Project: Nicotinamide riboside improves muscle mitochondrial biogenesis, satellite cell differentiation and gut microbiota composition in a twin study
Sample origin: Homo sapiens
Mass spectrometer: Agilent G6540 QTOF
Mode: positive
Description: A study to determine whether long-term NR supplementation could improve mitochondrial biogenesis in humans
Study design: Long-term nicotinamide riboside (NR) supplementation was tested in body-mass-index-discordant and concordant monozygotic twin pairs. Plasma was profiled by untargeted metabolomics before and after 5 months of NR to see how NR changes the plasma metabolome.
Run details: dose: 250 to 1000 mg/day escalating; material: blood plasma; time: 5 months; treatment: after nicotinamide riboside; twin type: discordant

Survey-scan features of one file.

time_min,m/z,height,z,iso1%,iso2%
4.10,557.443,4.9e2,-,-,-
4.10,440.383,4.1e2,-,-,-
4.11,114.055,8.2e2,-,-,-
4.11,229.196,4.8e2,-,-,-
4.12,679.511,8.5e2,-,-,-
4.12,169.130,5.6e2,-,-,-
4.12,708.493,4.9e2,-,-,-
4.13,212.144,1.1e3,-,-,-
4.13,226.159,9.4e2,-,-,-
4.13,107.069,4.6e2,-,-,-
4.13,428.382,4.4e2,-,-,-
4.13,196.146,4.0e2,-,-,-
4.14,384.348,1.1e3,-,-,-
4.14,664.456,1.1e3,-,-,-
4.14,339.346,9.5e2,-,-,-
4.14,382.381,6.4e2,-,-,-
4.14,707.495,6.0e2,-,-,-
4.14,141.101,5.3e2,-,-,-
4.14,256.176,5.3e2,-,-,-
4.14,237.171,4.6e2,-,-,-
4.14,202.180,4.2e2,-,-,-
4.16,124.087,2.2e3,-,-,-
4.16,146.093,1.0e3,-,-,-
4.16,707.489,6.0e2,-,-,-
4.16,82.029,4.0e2,-,-,-
4.16,422.350,3.9e2,-,-,-
4.17,175.072,1.4e3,-,-,-
4.17,157.134,8.9e2,-,-,-
4.17,80.948,6.6e2,-,-,-
4.17,175.144,6.2e2,-,-,-
4.17,237.232,6.1e2,-,-,-
4.17,325.201,4.8e2,-,-,-
4.17,222.113,4.6e2,-,-,-
4.17,392.289,4.5e2,-,-,-
4.17,211.146,4.0e2,-,-,-
4.17,243.207,3.9e2,-,-,-
4.18,229.198,5.9e2,-,-,-
4.18,89.059,5.7e2,-,-,-
4.19,283.172,4.8e2,-,-,-
4.19,223.152,4.6e2,-,-,-
4.19,208.133,4.4e2,-,-,-
4.19,199.179,3.9e2,-,-,-
4.20,300.204,5.0e2,-,-,-
4.20,295.211,4.4e2,-,-,-
4.20,724.507,4.2e2,-,-,-
4.20,538.540,3.8e2,-,-,-
4.21,174.124,6.0e2,-,-,-
4.22,496.342,7.3e2,-,-,-
4.22,251.184,6.5e2,-,-,-
4.22,226.024,6.1e2,-,-,-
4.22,497.428,4.9e2,-,-,-
4.23,336.313,8.8e2,-,-,-
4.23,828.535,8.4e2,1,76,-
4.23,210.051,7.2e2,-,-,-
4.23,126.066,6.7e2,-,-,-
4.23,153.137,5.5e2,-,-,-
4.23,100.112,5.0e2,-,-,-
4.23,234.222,4.5e2,-,-,-
4.23,529.221,4.5e2,-,-,-
4.23,585.132,4.3e2,-,-,-
4.23,319.284,4.2e2,-,-,-
4.23,347.314,4.1e2,-,-,-
4.24,258.109,1.8e3,-,-,-
4.24,149.060,1.8e3,-,-,-
4.24,246.109,1.1e3,-,-,-
4.24,103.053,1.0e3,-,-,-
4.24,143.118,9.3e2,-,-,-
4.24,312.157,8.1e2,-,-,-
4.24,276.196,6.9e2,-,-,-
4.24,195.148,5.2e2,-,-,-
4.24,74.096,4.0e2,-,-,-
4.25,114.065,8.4e2,-,-,-
4.25,211.143,5.6e2,-,-,-
4.25,680.512,5.1e2,-,-,-
4.25,314.174,5.1e2,-,-,-
4.25,223.155,4.8e2,-,-,-
4.26,129.102,1.1e3,-,-,-
4.26,257.224,4.7e2,-,-,-
4.27,244.191,1.0e3,-,-,-
4.27,114.056,9.6e2,-,-,-
4.27,156.113,6.7e2,-,-,-
4.27,155.118,6.1e2,-,-,-
4.27,197.130,4.0e2,-,-,-
4.27,157.170,3.9e2,-,-,-
4.28,391.285,1.3e3,-,-,-
4.28,497.424,7.0e2,-,-,-
4.28,243.135,6.2e2,-,-,-
4.28,145.985,5.9e2,-,-,-
4.28,170.129,5.4e2,-,-,-
4.29,158.154,7.5e2,-,-,-
4.29,565.567,6.0e2,-,-,-
4.29,454.373,4.1e2,-,-,-
4.30,409.371,8.4e2,-,-,-
4.30,172.098,6.2e2,-,-,-
4.30,203.064,5.3e2,-,-,-
4.30,435.180,5.3e2,-,-,-
4.30,285.295,4.6e2,-,-,-
4.30,385.350,4.3e2,-,-,-
4.30,150.112,4.0e2,-,-,-
4.30,495.239,4.0e2,-,-,-
4.31,337.143,1.6e3,-,-,-
4.31,180.048,8.1e2,-,-,-
4.31,394.165,6.6e2,-,-,-
4.31,202.117,6.3e2,-,-,-
4.31,364.141,5.2e2,-,-,-
4.31,424.202,4.4e2,-,-,-
4.31,196.125,3.9e2,-,-,-
4.32,794.549,8.0e2,1,61,-
4.32,199.130,6.7e2,-,-,-
4.32,469.436,5.6e2,-,-,-
4.32,243.205,4.9e2,-,-,-
4.32,185.165,4.4e2,-,-,-
4.32,422.346,4.3e2,-,-,-
4.33,402.097,5.1e2,-,-,-
4.33,672.524,4.1e2,-,-,-
4.34,117.058,1.4e3,-,-,-
4.34,265.035,1.3e3,-,-,-
4.34,249.135,9.4e2,-,-,-
4.34,158.082,9.2e2,-,-,-
4.34,193.143,6.8e2,-,-,-
4.34,520.058,6.2e2,-,-,-
4.35,115.055,2.1e3,-,-,-
4.35,227.079,2.0e3,-,-,-
4.35,170.060,1.4e3,-,-,-
4.35,142.065,1.1e3,-,-,-
4.35,702.164,8.8e2,-,-,-
4.35,475.133,8.6e2,-,-,-
4.35,359.125,7.7e2,-,-,-
4.35,446.134,7.7e2,-,-,-
4.35,218.091,7.4e2,-,-,-
4.35,688.173,7.3e2,-,-,-
4.35,432.120,7.1e2,-,-,-
4.35,59.060,6.7e2,-,-,-
4.35,408.179,6.5e2,-,-,-
4.35,430.161,6.0e2,-,-,-
4.35,157.076,6.0e2,-,-,-
4.35,338.145,5.7e2,-,-,-
4.35,568.231,5.3e2,-,-,-
4.35,266.105,4.3e2,-,-,-
4.35,473.132,4.1e2,-,-,-
4.35,198.160,4.1e2,-,-,-
4.35,253.055,3.8e2,-,-,-
4.36,249.061,2.2e3,-,-,-
4.36,375.098,1.2e3,-,-,-
4.36,136.075,8.1e2,-,-,-
4.36,196.023,6.8e2,-,-,-
4.36,223.216,5.0e2,-,-,-
4.36,256.174,4.2e2,-,-,-
4.37,391.346,6.0e2,-,-,-
4.37,394.170,4.3e2,-,-,-
4.38,115.087,1.4e3,-,-,-
4.38,175.108,1.2e3,-,-,-
4.38,285.298,5.0e2,-,-,-
4.39,322.283,5.6e2,-,-,-
4.40,380.256,6.3e2,-,-,-
4.40,196.144,4.2e2,-,-,-
4.41,72.081,5.1e2,-,-,-
4.41,435.322,4.6e2,-,-,-
4.41,223.155,4.1e2,-,-,-
4.41,351.330,4.0e2,-,-,-
4.43,571.462,8.4e2,-,-,-
4.43,111.092,6.1e2,-,-,-
4.44,239.149,1.1e3,-,-,-
4.44,141.101,5.9e2,-,-,-
4.44,378.324,5.7e2,-,-,-
4.44,196.125,5.3e2,-,-,-
4.45,381.340,4.6e2,-,-,-
4.45,659.513,4.3e2,-,-,-
4.45,141.103,4.2e2,-,-,-
4.45,398.373,3.9e2,-,-,-
4.46,103.955,1.7e3,-,-,-
4.46,210.161,6.3e2,-,-,-
4.46,272.234,6.0e2,-,-,-
4.47,64.016,1.5e3,-,-,-
4.47,212.146,1.0e3,-,-,-
4.47,262.253,5.8e2,-,-,-
4.47,189.075,5.7e2,-,-,-
4.47,165.111,4.0e2,-,-,-
4.47,251.154,3.9e2,-,-,-
4.48,114.056,1.4e3,-,-,-
4.48,105.954,1.2e3,-,-,-
4.48,316.322,5.5e2,-,-,-
4.48,153.139,4.0e2,-,-,-
4.49,263.140,1.2e3,-,-,-
4.49,382.380,9.5e2,-,-,-
4.49,251.186,6.5e2,-,-,-
4.49,391.338,4.3e2,-,-,-
4.50,224.129,1.3e3,-,-,-
4.50,142.097,7.2e2,-,-,-
4.51,537.532,9.5e2,-,-,-
4.51,339.346,9.3e2,-,-,-
4.51,227.175,8.4e2,-,-,-
4.51,223.152,6.1e2,-,-,-
4.51,351.327,6.0e2,-,-,-
4.51,312.326,5.6e2,-,-,-
4.51,392.292,4.9e2,-,-,-
4.51,702.534,4.1e2,-,-,-
4.52,156.112,7.6e2,-,-,-
4.52,309.227,6.1e2,-,-,-
4.52,469.435,4.8e2,-,-,-
4.52,145.076,4.1e2,-,-,-
4.53,256.175,6.1e2,-,-,-
4.53,237.231,5.9e2,-,-,-
4.53,615.492,4.9e2,-,-,-
4.53,300.202,4.8e2,-,-,-
4.53,364.307,4.5e2,-,-,-
4.53,202.181,4.4e2,-,-,-
4.53,242.223,4.2e2,-,-,-
4.54,337.141,1.0e3,-,-,-
4.54,160.037,9.0e2,-,-,-
4.54,794.548,8.6e2,1,59,-
4.54,513.418,5.8e2,-,-,-
4.55,337.144,1.2e3,-,-,-
4.55,644.493,5.7e2,-,-,-
4.55,424.200,4.1e2,-,-,-
4.55,171.149,3.9e2,-,-,-
4.56,614.483,9.2e2,-,-,-
4.56,708.498,4.2e2,-,-,-
4.56,378.323,4.1e2,-,-,-
4.57,336.311,5.8e2,-,-,-
4.57,174.125,5.4e2,-,-,-
4.58,288.227,4.1e2,-,-,-
4.59,208.132,5.8e2,-,-,-
4.59,196.024,5.3e2,-,-,-
4.59,145.985,5.1e2,-,-,-
4.59,225.132,4.4e2,-,-,-
4.60,223.151,8.8e2,-,-,-
4.60,377.326,8.1e2,-,-,-
4.60,428.383,7.5e2,-,-,-
4.60,557.447,4.3e2,-,-,-
4.60,381.341,3.9e2,-,-,-
4.61,237.169,7.5e2,-,-,-
4.61,80.948,7.1e2,-,-,-
4.61,145.098,4.8e2,-,-,-
4.61,358.088,4.7e2,-,-,-
4.61,257.221,4.7e2,-,-,-
4.61,566.571,4.0e2,-,-,-
4.62,130.049,1.1e3,-,-,-
4.62,658.512,6.3e2,-,-,-
4.62,239.152,5.4e2,-,-,-
4.62,181.133,4.0e2,-,-,-
4.63,158.068,1.5e3,-,-,-
4.63,193.144,7.8e2,-,-,-
4.63,180.048,6.7e2,-,-,-
4.63,222.112,6.1e2,-,-,-
4.63,312.158,5.1e2,-,-,-
4.64,350.326,1.4e3,-,-,-
4.64,614.481,7.9e2,-,-,-
4.64,428.335,6.5e2,-,-,-
4.64,266.224,5.7e2,-,-,-
4.64,289.294,4.9e2,-,-,-
4.64,104.070,4.2e2,-,-,-
4.64,282.279,4.2e2,-,-,-
4.64,114.091,4.0e2,-,-,-
4.64,316.321,3.8e2,-,-,-
4.65,192.139,2.1e3,-,-,-
4.65,382.379,1.1e3,-,-,-
4.65,363.309,5.9e2,-,-,-
4.65,208.136,5.0e2,-,-,-
4.65,435.320,4.3e2,-,-,-
4.66,241.155,8.9e2,-,-,-
4.66,322.288,4.7e2,-,-,-
4.66,237.232,4.2e2,-,-,-
4.68,413.265,9.5e2,-,-,-
4.68,215.126,4.6e2,-,-,-
4.68,559.519,4.1e2,-,-,-
4.68,430.163,3.8e2,-,-,-
4.69,399.307,1.3e3,-,-,-
4.69,1281.256,5.9e2,-,-,-
4.71,65.019,1.2e3,-,-,-
4.71,1451.221,5.2e2,-,-,-
4.71,369.296,5.0e2,-,-,-
4.71,317.193,4.2e2,-,-,-
4.72,1043.797,1.1e3,-,-,-
4.72,531.384,6.4e2,-,-,-
4.72,1043.303,5.0e2,-,-,-
4.72,160.037,3.8e2,-,-,-
4.73,132.003,2.1e3,-,-,-
4.73,304.101,1.7e3,-,-,-
4.73,429.317,8.1e2,-,-,-
4.73,736.849,7.4e2,-,-,-
4.73,1485.213,6.1e2,-,-,-
4.73,261.130,5.1e2,-,-,-
4.73,400.309,5.1e2,-,-,-
4.73,1043.288,4.9e2,-,-,-
4.73,444.335,4.9e2,-,-,-
4.73,1587.201,4.1e2,-,-,-
4.73,772.849,4.0e2,-,-,-
4.73,545.398,3.9e2,-,-,-
4.74,839.837,1.1e3,-,-,-
4.74,804.841,7.3e2,-,-,-
4.74,487.358,7.2e2,-,-,-
4.74,1077.290,4.9e2,-,-,-
4.74,1179.266,4.7e2,-,-,-
4.75,1484.711,1.1e3,-,-,-
4.75,457.347,6.2e2,-,-,-
4.75,1145.271,5.9e2,-,-,-
4.75,1417.225,5.2e2,-,-,-
4.76,413.321,8.6e2,-,-,-
4.76,908.823,6.3e2,-,-,-
4.76,1587.181,4.9e2,-,-,-
4.76,873.331,4.6e2,-,-,-
4.76,77.070,4.5e2,-,-,-
4.76,668.869,4.1e2,-,-,-
4.77,217.105,1.4e3,-,-,-
4.77,975.812,8.5e2,-,-,-
4.77,1247.257,5.6e2,2,162,-
4.77,575.412,4.3e2,-,-,-
4.77,941.313,4.1e2,-,-,-
4.77,65.606,3.8e2,-,-,-
4.78,1586.692,2.1e3,-,-,-
4.78,140.068,1.6e3,-,-,-
4.78,1416.726,1.2e3,-,-,-
4.78,940.811,1.1e3,-,-,-
4.78,1552.699,9.5e2,1,36,-
4.78,54.922,6.7e2,-,-,-
4.78,341.265,6.6e2,-,-,-
4.78,1519.204,4.5e2,2,163,-
4.78,1383.228,4.2e2,2,215,-
4.79,1144.775,1.3e3,1,26,-
4.79,1280.749,1.3e3,-,-,-
4.79,1212.761,1.2e3,1,41,-
4.79,872.828,1.2e3,-,-,-
4.79,1348.733,1.0e3,1,37,-
4.79,385.292,7.1e2,-,-,-
4.79,1553.198,5.7e2,-,-,-
4.79,251.136,5.5e2,-,-,-
4.79,1009.306,4.7e2,2,72,-
4.79,501.375,4.4e2,-,-,-
4.80,1008.801,1.4e3,1,25,-
4.80,355.280,1.1e3,-,-,-
4.80,1315.239,6.0e2,-,-,-
4.80,1111.283,4.9e2,-,-,-
4.80,483.402,4.5e2,-,-,-
4.80,907.322,4.1e2,-,-,-
4.80,450.316,3.8e2,-,-,-
4.80,636.878,3.7e2,-,-,-
4.81,1076.789,1.4e3,-,-,-
4.81,907.822,8.2e2,-,-,-
4.81,1377.721,4.0e2,-,-,-
4.82,369.301,5.4e2,-,-,-
4.83,173.078,2.1e3,-,-,-
4.83,125.031,6.2e2,-,-,-
4.83,243.288,5.9e2,-,-,-
4.83,1343.726,4.5e2,-,-,-
4.83,303.175,4.2e2,-,-,-
4.83,840.840,4.0e2,-,-,-
4.84,443.333,1.1e3,-,-,-
4.84,138.055,1.0e3,-,-,-
4.84,126.103,5.1e2,-,-,-
4.84,172.095,4.5e2,-,-,-
4.84,195.185,4.1e2,-,-,-
4.84,976.816,3.8e2,-,-,-
4.84,1173.756,3.8e2,-,-,-
4.85,608.874,1.0e3,-,-,-
4.85,255.098,1.0e3,-,-,-
4.85,540.886,9.7e2,-,-,-
4.85,1032.767,8.5e2,-,-,-
4.85,413.268,7.4e2,-,-,-
4.85,896.797,7.4e2,-,-,-
4.85,212.143,6.4e2,-,-,-
4.85,228.196,6.4e2,-,-,-
4.85,123.056,5.6e2,-,-,-
4.85,425.365,5.2e2,-,-,-
4.85,156.112,5.1e2,-,-,-
4.85,1016.800,5.0e2,-,-,-
4.85,109.076,4.9e2,-,-,-
4.85,1288.742,4.1e2,-,-,-
4.85,1207.749,4.1e2,-,-,-
4.86,624.844,1.2e3,-,-,-
4.86,964.779,7.0e2,-,-,-
4.86,676.861,5.7e2,-,-,-
4.86,1304.712,5.5e2,-,-,-
4.86,880.820,5.4e2,-,-,-
4.86,615.482,5.1e2,-,-,-
4.86,363.930,5.1e2,-,-,-
4.86,1306.722,4.7e2,-,-,-
4.86,1152.766,4.3e2,-,-,-
4.86,1084.782,4.0e2,-,-,-
4.86,469.389,3.9e2,-,-,-
4.87,556.439,9.3e2,-,-,-
4.87,663.450,6.5e2,-,-,-
4.87,223.154,5.1e2,-,-,-
4.87,513.415,4.5e2,-,-,-
4.87,1016.787,4.5e2,-,-,-
4.87,472.900,4.5e2,-,-,-
4.88,360.322,9.6e2,-,-,-
4.88,527.431,9.3e2,-,-,-
4.88,941.876,7.8e2,-,-,-
4.88,533.956,7.7e2,-,-,-
4.88,227.174,6.1e2,-,-,-
4.88,237.231,4.9e2,-,-,-
4.88,737.915,4.7e2,-,-,-
4.88,249.156,3.8e2,-,-,-
4.89,194.022,1.7e3,-,-,-
4.89,288.289,1.4e3,-,-,-
4.89,133.032,1.4e3,-,-,-
4.89,329.996,1.2e3,-,-,-
4.89,465.970,1.1e3,-,-,-
4.89,160.097,9.4e2,-,-,-
